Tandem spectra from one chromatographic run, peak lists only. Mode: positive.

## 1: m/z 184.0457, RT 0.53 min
strong (>30%): 148.0380 166.0488
medium (5-30%): 141.9567
weak (<5%): 138.0557 149.0419 159.9685 167.0508

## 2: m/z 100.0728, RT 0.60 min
strong (>30%): 100.0742
medium (5-30%): 83.0471

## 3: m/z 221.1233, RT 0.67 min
strong (>30%): 122.0566
medium (5-30%): 116.0698 120.9786 124.0722 128.0682 135.0415 140.0665 153.0404 155.9766 194.1351 202.0135 202.0398 202.8822 218.0901
weak (<5%): 131.9425 164.0341 185.0806 197.0586 203.0620 205.1874

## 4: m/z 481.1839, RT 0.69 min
strong (>30%): 481.1877
medium (5-30%): 110.0505 130.0483 148.0339 167.0842 169.0127 185.0974 203.1112 204.0486 210.9671 217.0032 227.0917 278.0870 282.0457 302.0542 305.0986 310.9127 314.1149 315.9320 341.9600 354.9307 366.0588 366.9543 368.8581 377.8097 402.1607 421.1583 440.0928 479.1012 479.1461 479.2017

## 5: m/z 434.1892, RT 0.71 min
strong (>30%): 434.1876
medium (5-30%): 112.0385 127.0398 127.0817 160.9856 169.0946 174.9377 180.1496 189.0038 200.0390 202.0734 225.0220 235.0554 240.1690 249.0732 254.1243 295.0051 306.1361 315.0313 323.1554 324.1689 328.9999 345.0317 347.1589 355.1346 387.0717 389.1470 392.1827 394.7649 416.0103 417.2134 432.0384 432.1882 432.2554
weak (<5%): 111.0210 431.1886

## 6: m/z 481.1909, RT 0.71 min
strong (>30%): 481.1877
medium (5-30%): 120.0792 121.0838 126.0876 219.1247 241.0396 246.0242 249.0628 249.9766 258.0649 258.9772 262.0688 266.1105 271.1126 288.9241 331.2762 348.0222 349.0399 376.9751 377.0222 383.0026 395.0581 404.0315 410.8755 412.7707 417.0233 430.1112 435.1516 435.8973 440.1812 451.0164 454.8031 479.1349 479.1720
weak (<5%): 396.9536 401.2233

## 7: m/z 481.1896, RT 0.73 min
strong (>30%): 481.1891
medium (5-30%): 121.0646 184.0244 218.0594 223.1144 230.0164 231.9673 240.0771 259.0887 264.9328 276.0660 277.1128 287.0125 295.0400 316.8774 340.0047 379.0441 390.9798 391.1080 463.1733 465.0454 479.1754
weak (<5%): 188.0224 227.1930 239.0792 326.0487 365.9484 461.2263 465.1946

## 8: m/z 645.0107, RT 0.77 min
strong (>30%): 127.0410 166.0748 184.0435 280.0332 363.2005 400.0644 404.1098 502.5398 557.3180 582.9312 643.2426 645.0164
medium (5-30%): 305.1311 356.0164 367.0777 380.9917 390.9534 419.0474 432.0636 438.8700 446.9373 463.1284 489.0286 508.4957 512.1251 550.9565 555.1747 573.9198 586.8653 608.1588 620.0240 622.0272 624.0076 627.0187

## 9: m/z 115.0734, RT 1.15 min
strong (>30%): 115.0740
medium (5-30%): 90.9471 97.0637 100.9386 113.0698
weak (<5%): 91.9490 98.0677 108.9566

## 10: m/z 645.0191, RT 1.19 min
strong (>30%): 145.0855 200.9726 225.0166 239.0921 273.0889 290.0410 329.0800 331.0139 340.2182 343.1458 369.0281 374.4165 421.9023 460.0444 475.0708 526.9763 527.9624 544.8931 556.4880 605.0804 622.0345 641.0027 645.0172
medium (5-30%): 366.9431 384.8051 396.2059 511.9614 530.8460 534.8143 537.5399 549.1467 572.8994 607.3521

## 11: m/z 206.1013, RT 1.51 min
strong (>30%): 146.0585 188.0699
medium (5-30%): 117.0546 118.0640 143.0710 144.0781 159.0897 189.0728
weak (<5%): 104.0659 117.0713 125.0578 125.9841 132.0819 142.0644 143.1210 150.0865 163.0216 168.9788 182.9545 184.9567 187.1771 188.0166 189.1102 202.9991

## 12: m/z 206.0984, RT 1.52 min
strong (>30%): 146.0580 188.0701
medium (5-30%): 118.0634 130.0635 132.0810 144.0789 159.0895 170.0567 189.0716
weak (<5%): 115.0532 117.0643 117.8478 119.0635 138.0631 143.0655 147.0642 158.9785 165.1116 181.0143 181.8272 190.0461

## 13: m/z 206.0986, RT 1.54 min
strong (>30%): 188.0695
medium (5-30%): 118.0645 132.0790 144.0791 146.0586 159.0909 189.0693
weak (<5%): 119.0666 130.0449 142.0603 143.0671 147.0608 192.0665 206.0988

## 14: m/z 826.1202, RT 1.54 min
strong (>30%): 622.0297
medium (5-30%): 205.0967 227.9529 243.9420 247.9288 267.9392 274.9327 290.9326 294.9064 310.1813 329.9459 331.9485 348.0437 411.0934 419.1137 424.9055 434.4210 475.9866 481.0338 492.9651 542.9957 591.4735 607.1193 622.9770 623.0279 624.0334 641.5250 642.4100 651.4147 659.3073 684.9834 695.0405 697.7529 708.8790 718.5714 778.8116

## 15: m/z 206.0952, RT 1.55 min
strong (>30%): 146.0577 188.0689
medium (5-30%): 144.0798 159.0887 189.0722
weak (<5%): 91.8765 98.9800 115.0519 117.0615 118.0625 130.0654 132.0809 143.0673 146.0857 147.0604 160.0822 170.0608

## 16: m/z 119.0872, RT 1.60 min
strong (>30%): 96.9959 100.8951 115.0035 116.0452

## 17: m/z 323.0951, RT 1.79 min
strong (>30%): 277.0968
medium (5-30%): 81.0692 101.0590 124.9873 130.9756 136.0999 143.0002 145.0051 148.9891 156.0690 163.0261 173.0684 177.0270 185.0081 204.9921 207.0548 211.0584 219.0822 219.1117 221.0500 233.0693 234.9885 235.0267 251.0791 262.1638 267.0759 277.0177 277.1312 278.0818 279.0971 289.9271 295.1107 303.0753 307.1229 321.1362 323.0993

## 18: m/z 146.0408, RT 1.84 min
strong (>30%): 121.9613 126.0403 146.0397
medium (5-30%): 105.0259 114.9708 122.0173 122.0382 123.0249 123.9609 125.0259 128.9519 131.9577 133.0307

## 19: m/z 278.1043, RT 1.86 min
strong (>30%): 276.1141
medium (5-30%): 125.0034 132.0785 137.0453 140.0018 162.0285 163.9050 164.9857 166.0888 172.9272 172.9784 174.1224 174.9849 182.0375 198.9543 203.0549 208.1028 218.1085 222.9068 223.0451 226.0168 229.9980 231.0145 232.9960 241.0729 248.9936 259.0695 261.0797 265.9800 269.0216 275.7724
weak (<5%): 201.0477

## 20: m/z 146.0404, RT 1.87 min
strong (>30%): 146.0393
medium (5-30%): 100.9902 113.0331 114.9701 117.0387 119.0367 121.0212 122.0145 122.0393 123.9415 124.9511 126.0439 133.0297 139.0324 142.0377
weak (<5%): 74.9757 118.9438 124.0105 132.9776 135.0146

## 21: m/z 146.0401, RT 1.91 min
strong (>30%): 146.0413
medium (5-30%): 89.0620 103.0348 108.9952 111.1089 123.9628 126.0425 131.9409 134.0287 134.9731 135.0468

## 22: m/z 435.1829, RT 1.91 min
strong (>30%): 435.1809
medium (5-30%): 151.1142 157.8905 160.9772 182.0117 197.0796 205.0589 242.1044 257.0865 270.0351 272.0819 275.0964 291.7857 330.0007 335.0826 349.0038 361.1480 370.0084 433.1327
weak (<5%): 84.0791 127.0381 178.1599 185.0750 199.0929 213.0626 217.0345 251.0266 267.0064 267.9677 273.0497 277.0739 313.1151 363.0704 365.0406 395.2458 428.9356

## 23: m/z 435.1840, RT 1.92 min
strong (>30%): 435.1816
medium (5-30%): 86.0958 123.8917 131.0787 165.0500 182.0830 213.0213 246.9981 249.9999 263.0237 282.1270 284.9988 287.1042 289.1094 291.1009 295.2003 313.1967 315.1357 326.1781 347.2184 349.0327 351.1686 361.1386 362.1409 390.1448 433.1689
weak (<5%): 192.1052 202.1566 244.1568 258.9875 317.1266 348.9331 399.1746

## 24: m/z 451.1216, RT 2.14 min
strong (>30%): 451.1212
medium (5-30%): 111.0637 131.0100 139.0354 154.0020 169.0897 181.0646 182.0779 189.0520 201.0952 211.9476 221.0570 234.1067 239.0756 245.0674 245.1078 255.1068 259.0120 260.9821 263.1008 277.0702 285.1250 293.0878 297.1160 305.0079 306.1147 311.1037 312.0488 313.0591 331.1687 347.1411 356.0460 416.1666 417.1249 449.1627 449.2263

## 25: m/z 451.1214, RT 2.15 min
strong (>30%): 451.1208
medium (5-30%): 118.0670 143.0674 161.0652 173.0815 205.0872 217.1069 331.1714 403.1619 415.1190 418.2495 435.1107 440.4633 449.1977
weak (<5%): 110.0601 126.0890 130.0634 135.1103 142.9403 147.1104 153.0270 169.0864 219.1288 232.9157 237.0672 248.1253 291.0519 335.1553 339.8174 355.1589 360.7244 393.1147 398.8079 407.9940 434.9143 449.1519

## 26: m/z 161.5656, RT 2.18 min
strong (>30%): 126.0422 139.0517 148.0560
medium (5-30%): 83.0018 107.0496 113.0338 117.0378 118.9999 127.0390 138.9729 145.0167
weak (<5%): 103.0727 116.9644 124.9792 125.1590 142.9988 147.0461

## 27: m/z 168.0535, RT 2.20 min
strong (>30%): 168.0533
medium (5-30%): 117.0405 126.0423 139.0500 148.0575 155.0456
weak (<5%): 84.9589 86.9757 89.0568 92.9312 98.0122 113.0344 116.9641 118.9982 124.9909 125.9828 131.9606 133.0820 133.9798 135.0488 140.1254 141.0885 143.0049 143.9937 145.0127 145.1478 146.0403 147.0347 149.9731 150.9901 163.0290

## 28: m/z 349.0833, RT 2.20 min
strong (>30%): 349.0836
medium (5-30%): 152.0730 177.0404 193.0103 219.0128 221.0692 249.0423 263.0536 265.0981 291.0730 293.0663
weak (<5%): 113.9997 116.9623 123.1524 139.0619 144.1122 155.0530 161.0579 190.0827 199.0593 203.0568 203.9915 204.0620 207.0382 211.0639 215.0784 219.1614 222.9928 228.9711 233.0725 235.0117 244.0914 250.0215 295.8260 321.1952 347.1531

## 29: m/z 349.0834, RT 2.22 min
strong (>30%): 349.0831
medium (5-30%): 221.0728 291.0759 293.0734
weak (<5%): 102.9063 115.0059 133.0649 139.0733 145.0188 158.0566 159.0306 159.9774 160.9908 167.0330 171.0372 175.0383 176.9784 177.0420 189.0445 195.0563 201.0409 203.0574 205.0200 209.9065 219.0540 227.1221 247.0513 247.0832 249.0417 263.0630 292.0727 294.0503 302.6780 329.1261 333.0695 335.7551

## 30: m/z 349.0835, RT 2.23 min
strong (>30%): 349.0840
medium (5-30%): 177.0426 221.0681 291.0764
weak (<5%): 88.9894 104.1398 110.0977 115.9325 116.0717 130.0661 148.0292 151.0273 157.0119 159.0337 163.0207 189.0502 191.0243 192.0373 195.0516 203.0595 220.0546 227.1167 239.0796 242.1798 249.0475 251.0815 265.0971 266.0967 269.0833 280.9347 293.0734 305.0081 305.0885 342.1056 347.1146 347.1632

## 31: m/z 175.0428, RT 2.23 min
strong (>30%): 175.0431
medium (5-30%): 126.0443 133.0344 146.0407 155.0460
weak (<5%): 83.9081 84.0767 90.0533 97.0133 112.9519 114.9964 118.0861 120.0251 124.0280 127.0151 132.0398 132.9798 135.0485 142.0403 145.0170 146.1109 146.1945 146.9664 156.1395 160.9898 163.0269

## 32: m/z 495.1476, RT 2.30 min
strong (>30%): 495.1500
medium (5-30%): 375.1958 376.2004 493.2178 493.2670
weak (<5%): 97.0641 126.0869 152.0790 156.0997 167.0600 180.0966 195.0105 195.0461 196.0608 198.0897 201.0753 215.9787 221.0701 233.0864 239.0872 283.0587 320.0074 332.1318 339.1181 359.3247 365.0474 377.0775 383.2043 389.1469 390.1090 390.1334 415.1821 433.1561 435.2098 480.2501 492.2604

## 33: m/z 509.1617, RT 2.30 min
strong (>30%): 509.1653
medium (5-30%): 212.1245 349.1885 399.1900 464.7527 507.2036
weak (<5%): 114.1004 127.0381 133.0845 145.0941 147.0550 150.1364 175.0690 179.8755 183.0673 193.0648 231.1407 247.0398 252.1003 264.0654 267.1068 287.1420 304.1090 320.2102 328.2039 348.8104 374.1713 377.0876 400.9443 407.1629 429.1749 464.1235 464.2085 491.1397 504.9273 507.3118

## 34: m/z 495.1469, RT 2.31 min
strong (>30%): 493.2232 495.1468
medium (5-30%): 375.1923
weak (<5%): 81.0672 97.0615 128.0705 141.0455 142.9377 151.0348 155.0629 158.1197 199.0966 202.0894 208.1089 213.1214 217.0748 217.1881 233.0957 239.0831 241.1684 272.1159 286.0807 287.1532 295.1050 312.0656 318.0378 327.1387 331.1746 376.0842 376.2010 430.0397 432.6825 447.1763 483.7844 487.0044 493.1593

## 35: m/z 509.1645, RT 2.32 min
strong (>30%): 509.1625
medium (5-30%): 165.0592 323.3895 349.1922 429.1690
weak (<5%): 89.0597 133.0921 149.0684 177.9315 179.0653 225.0016 227.0248 232.0724 244.1187 246.1271 277.0530 278.1224 296.8771 328.2077 329.0723 339.9999 348.1768 354.0529 359.1485 361.0094 374.1526 377.2166 379.1410 398.1643 408.1564 439.2450 466.1289 489.1604 495.1519 496.2958 506.4956

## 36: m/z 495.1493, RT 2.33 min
strong (>30%): 495.1478
medium (5-30%): 375.1978 493.1695 493.2260
weak (<5%): 117.9949 128.0643 156.0756 168.9903 181.0969 186.0871 196.0587 199.0953 208.1320 246.1918 250.1520 262.1580 273.0755 276.1730 281.0811 287.1460 305.1585 317.0245 319.1020 329.1237 335.1225 355.9825 365.1414 376.1912 384.2204 393.2095 413.1634 461.0952 465.0958 475.1938 480.2438 493.1265

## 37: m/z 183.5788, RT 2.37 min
strong (>30%): 139.0506 161.0643
medium (5-30%): 100.9869 117.0363 121.0634 126.0454 141.9591 145.0160 148.0562 159.9665 163.0282 181.0378
weak (<5%): 97.9688 104.0315 113.0350 118.9996 124.9891 162.0639 163.0589

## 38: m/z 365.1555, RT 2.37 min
strong (>30%): 363.1620
medium (5-30%): 305.1554 365.1587

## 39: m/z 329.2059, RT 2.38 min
strong (>30%): 89.0583 133.0845 177.1108 327.2006
medium (5-30%): 134.0885 221.1376 239.1471 283.1735
weak (<5%): 87.0433 90.0617 107.0689 178.1144 240.1549 265.1632 284.1778 329.2059

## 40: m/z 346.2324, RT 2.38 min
strong (>30%): 89.0584 133.0847 327.2010
medium (5-30%): 177.1109 183.0773 328.2040 329.2050 344.2265
weak (<5%): 90.0617 134.0876 221.1387 239.1474 283.1733

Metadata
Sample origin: Homo sapiens
MS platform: maXis impact HD
This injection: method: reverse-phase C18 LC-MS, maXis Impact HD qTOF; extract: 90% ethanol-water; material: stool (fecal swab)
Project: American Gut Phase 1 - Metabolomics
MassIVE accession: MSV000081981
